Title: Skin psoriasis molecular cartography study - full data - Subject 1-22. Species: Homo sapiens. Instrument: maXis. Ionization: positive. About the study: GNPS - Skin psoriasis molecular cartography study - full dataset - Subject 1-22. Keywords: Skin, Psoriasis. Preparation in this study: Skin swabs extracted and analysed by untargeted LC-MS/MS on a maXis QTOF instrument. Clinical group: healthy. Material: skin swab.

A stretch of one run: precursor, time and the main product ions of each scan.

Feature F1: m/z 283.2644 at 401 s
x: [97.0633,109.1013,111.1150,224.2094,243.1303,249.0586,265.2510,281.1973,283.2667]
rel_int: [19,19,6,15,13,9,19,20,100]

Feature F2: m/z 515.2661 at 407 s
x: [89.0579,111.0807,177.1132,206.1184,257.1935,283.2631,311.2997,435.3605,513.3448,515.2635]
rel_int: [10,16,10,8,8,36,9,18,11,100]

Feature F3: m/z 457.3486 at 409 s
x: [97.0609,197.0957,227.1097,245.1878,270.2450,271.1583,288.2414,299.1357,455.3051,457.3483]
rel_int: [10,11,11,10,9,10,12,9,9,100]

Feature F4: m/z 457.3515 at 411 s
x: [142.0842,218.2092,226.0674,239.2411,277.1407,285.2368,309.1335,329.2850,337.2704,457.3461]
rel_int: [7,7,7,7,7,7,7,8,8,100]

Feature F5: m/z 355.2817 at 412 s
x: [121.1092,179.1055,245.2219,263.2396,301.2838,331.3033,332.3091,349.3114,351.3081,355.2804]
rel_int: [10,9,12,23,8,41,31,12,8,100]

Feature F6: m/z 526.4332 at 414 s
x: [133.0829,157.1246,177.1092,283.2656,327.1956,509.4069,510.4122,511.4027,524.4220,526.4355]
rel_int: [47,17,36,17,28,100,20,22,16,55]

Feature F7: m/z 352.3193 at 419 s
x: [111.0741,117.0768,119.0479,127.0974,232.2042,313.2971,331.3006,333.2894,335.2978,352.3192]
rel_int: [20,17,24,25,16,17,100,19,32,37]

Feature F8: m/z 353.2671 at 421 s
x: [89.0608,95.0869,140.0770,236.1704,257.2417,313.2876,331.3051,333.3126,335.2806,353.2701]
rel_int: [16,10,16,10,14,10,51,12,9,100]

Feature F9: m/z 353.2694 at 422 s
x: [133.0692,147.0825,229.1978,313.2980,331.2131,331.3041,332.3083,333.3149,335.3002,353.2694]
rel_int: [13,14,9,18,8,100,13,11,9,58]

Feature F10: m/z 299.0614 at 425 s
x: [227.0381,256.2604,257.2655,268.9909,270.1320,282.2949,283.0327,284.0265,285.0373,299.0652]
rel_int: [17,32,42,19,12,13,15,19,11,100]

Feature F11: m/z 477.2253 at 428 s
x: [251.0426,279.0621,280.0637,281.0517,363.1760,383.3157,390.1766,419.2368,463.2679,477.2250]
rel_int: [7,14,9,3,5,4,3,10,3,100]

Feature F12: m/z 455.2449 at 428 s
x: [91.0526,167.1086,174.1045,199.1718,237.1212,251.1223,257.0697,353.2656,361.3300,453.3129]
rel_int: [100,43,40,93,41,41,70,76,93,49]

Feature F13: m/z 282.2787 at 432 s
x: [95.0914,97.0648,113.0944,163.1445,177.1595,184.1728,207.0511,211.1720,265.2542,282.2817]
rel_int: [11,9,9,9,11,9,10,9,34,100]

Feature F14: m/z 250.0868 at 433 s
x: [105.0315,176.0629,178.0772,182.0955,204.0834,206.0648,223.1017,232.0771,233.0788,250.0896]
rel_int: [15,4,5,6,33,5,6,100,27,90]

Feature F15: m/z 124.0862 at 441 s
x: [123.0933,123.2665,124.0375,124.0883]
rel_int: [21,5,24,100]

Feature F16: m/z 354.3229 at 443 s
x: [99.0601,123.1188,201.1345,295.2819,302.2709,313.2935,331.3009,332.3042,333.2999,354.3203]
rel_int: [18,11,10,12,11,32,57,21,20,100]

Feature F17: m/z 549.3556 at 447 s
x: [102.0660,185.1154,247.0685,265.0825,311.2990,321.1433,405.2339,409.1933,461.2864,549.3518]
rel_int: [7,12,8,26,13,7,13,15,8,100]

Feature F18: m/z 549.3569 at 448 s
x: [133.0911,185.1171,261.1244,265.0897,311.2996,324.8447,405.2367,409.1922,462.3119,549.3542]
rel_int: [11,23,8,16,12,8,11,23,10,100]

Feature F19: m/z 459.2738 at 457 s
x: [90.0672,104.0492,109.0968,140.0728,196.1418,283.1838,365.3171,441.3415,457.2936,459.2713]
rel_int: [8,10,7,6,6,6,7,7,75,100]

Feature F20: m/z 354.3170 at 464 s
x: [95.0192,117.0721,131.0891,231.1458,313.2935,329.2854,331.3042,332.3058,333.3177,354.3195]
rel_int: [7,9,18,7,19,7,88,9,8,100]

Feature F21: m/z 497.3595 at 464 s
x: [149.0981,192.1740,355.2527,381.2781,382.2896,383.2807,423.2907,439.3231,495.3661,497.3669]
rel_int: [18,18,18,39,27,18,26,40,100,52]

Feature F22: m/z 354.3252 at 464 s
x: [95.0869,97.1010,99.0623,131.0874,313.2892,331.3025,332.2994,333.3172,349.3247,350.3111]
rel_int: [6,5,13,8,14,100,17,12,7,6]

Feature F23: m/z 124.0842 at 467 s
x: [107.0580,124.0870]
rel_int: [5,100]

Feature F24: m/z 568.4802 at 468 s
x: [133.0856,177.1056,279.2172,281.1056,311.2990,360.1825,422.2964,551.4579,565.3862,568.4833]
rel_int: [38,28,26,30,46,28,31,47,29,100]

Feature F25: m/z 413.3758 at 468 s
x: [121.0153,175.1393,179.1436,185.1353,287.2708,395.3727,396.3685,411.3108,411.4904,413.3728]
rel_int: [21,14,20,18,29,57,15,26,19,100]

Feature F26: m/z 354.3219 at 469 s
x: [113.0767,148.0822,187.1488,313.2943,314.3008,331.3024,332.3000,349.3142,350.3151,354.3185]
rel_int: [8,7,6,35,11,96,8,16,9,100]

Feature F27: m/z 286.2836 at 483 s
x: [125.1007,173.1484,177.1618,215.1957,229.2033,265.2482,267.2729,286.2845]
rel_int: [100,73,34,45,41,33,36,97]

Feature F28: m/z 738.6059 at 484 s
x: [117.0944,145.1214,211.0715,217.1826,290.2606,339.1198,361.2924,379.2752,721.5992,738.6052]
rel_int: [25,100,37,25,27,22,43,26,30,49]

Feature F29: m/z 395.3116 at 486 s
x: [95.0521,132.0968,133.1018,153.0481,181.1573,313.3209,377.3439,393.2994,393.3350,395.3119]
rel_int: [9,5,4,4,8,5,5,8,6,100]

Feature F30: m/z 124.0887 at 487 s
x: [123.8540,123.9668,124.0371,124.0873,124.1596]
rel_int: [3,2,21,100,2]

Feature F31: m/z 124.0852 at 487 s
x: [83.0572,124.0865]
rel_int: [3,100]

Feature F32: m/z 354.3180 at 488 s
x: [117.0755,145.1024,147.0820,181.0911,313.2964,314.2917,331.3007,332.3031,349.3002,354.3179]
rel_int: [12,5,6,5,12,5,100,17,8,52]

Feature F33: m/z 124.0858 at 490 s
x: [106.9243,124.0871]
rel_int: [1,100]

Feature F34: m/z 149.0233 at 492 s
x: [148.0889,149.0236,149.0821,149.2705]
rel_int: [14,100,13,3]

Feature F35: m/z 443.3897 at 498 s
x: [85.0620,97.0676,118.0820,127.0825,157.1060,223.2399,383.3266,385.3432,401.3343,443.3881]
rel_int: [14,13,11,15,16,12,13,12,25,100]

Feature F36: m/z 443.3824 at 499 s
x: [159.1215,161.1339,193.1229,203.1422,209.1901,295.1458,303.2733,365.3277,383.3282,443.3857]
rel_int: [9,8,8,7,7,7,7,9,13,100]

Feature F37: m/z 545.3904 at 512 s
x: [90.0918,185.1162,186.1173,256.0369,265.0815,405.2379,406.2441,407.2417,441.3228,545.3952]
rel_int: [2,7,2,2,25,26,5,1,2,100]

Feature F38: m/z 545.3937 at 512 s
x: [185.1143,186.1177,235.2123,265.0823,266.0859,405.2378,406.2448,406.8578,543.4164,545.3938]
rel_int: [14,3,2,32,7,33,6,2,3,100]

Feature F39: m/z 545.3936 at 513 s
x: [185.1163,265.0810,266.0817,405.2367,406.2416,543.4235,545.3932]
rel_int: [9,29,1,24,5,1,100]

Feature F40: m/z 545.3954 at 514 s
x: [126.0756,185.1151,265.0811,266.0856,405.2378,406.2457,545.3951]
rel_int: [1,10,34,3,39,4,100]

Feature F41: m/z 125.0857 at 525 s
x: [124.0875,124.1642,125.0900]
rel_int: [100,1,14]

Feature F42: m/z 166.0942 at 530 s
x: [123.0761,124.0881,125.0884]
rel_int: [11,100,9]

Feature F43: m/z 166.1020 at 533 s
x: [124.0874,125.0828,126.0744,148.0859,149.0849,150.0594,166.0981]
rel_int: [18,6,3,3,1,3,100]

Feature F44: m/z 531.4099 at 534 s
x: [97.1025,105.0005,123.0114,273.1906,274.2044,291.2006,292.2075,345.2094,346.2168,531.4122]
rel_int: [5,57,11,27,5,19,6,27,12,100]

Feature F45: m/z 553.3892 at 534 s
x: [192.1086,263.1985,313.1824,314.1865,341.2624,550.6342,551.3616,551.4005,551.6342,553.3938]
rel_int: [4,7,34,12,4,15,8,4,10,100]

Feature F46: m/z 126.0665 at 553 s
x: [93.0755,126.0655]
rel_int: [19,100]

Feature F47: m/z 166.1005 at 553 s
x: [124.0869,125.0733,125.0924,166.0982]
rel_int: [27,4,9,100]

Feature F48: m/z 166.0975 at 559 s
x: [124.0878,166.0968]
rel_int: [24,100]

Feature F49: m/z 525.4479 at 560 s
x: [188.9092,190.9064,250.2505,279.1053,303.1415,483.0293,506.4931,522.6031,523.4426,525.4456]
rel_int: [6,7,11,10,7,7,9,13,13,100]

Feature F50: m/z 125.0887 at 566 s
x: [84.0440,107.0608,125.0854]
rel_int: [5,7,100]

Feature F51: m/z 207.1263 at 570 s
x: [81.0411,124.0862,148.0856,165.1110,168.2084,179.9580,207.1267]
rel_int: [9,10,8,34,3,10,100]

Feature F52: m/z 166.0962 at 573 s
x: [124.0872,125.0924,148.0886,151.0118,166.0979]
rel_int: [36,6,7,3,100]
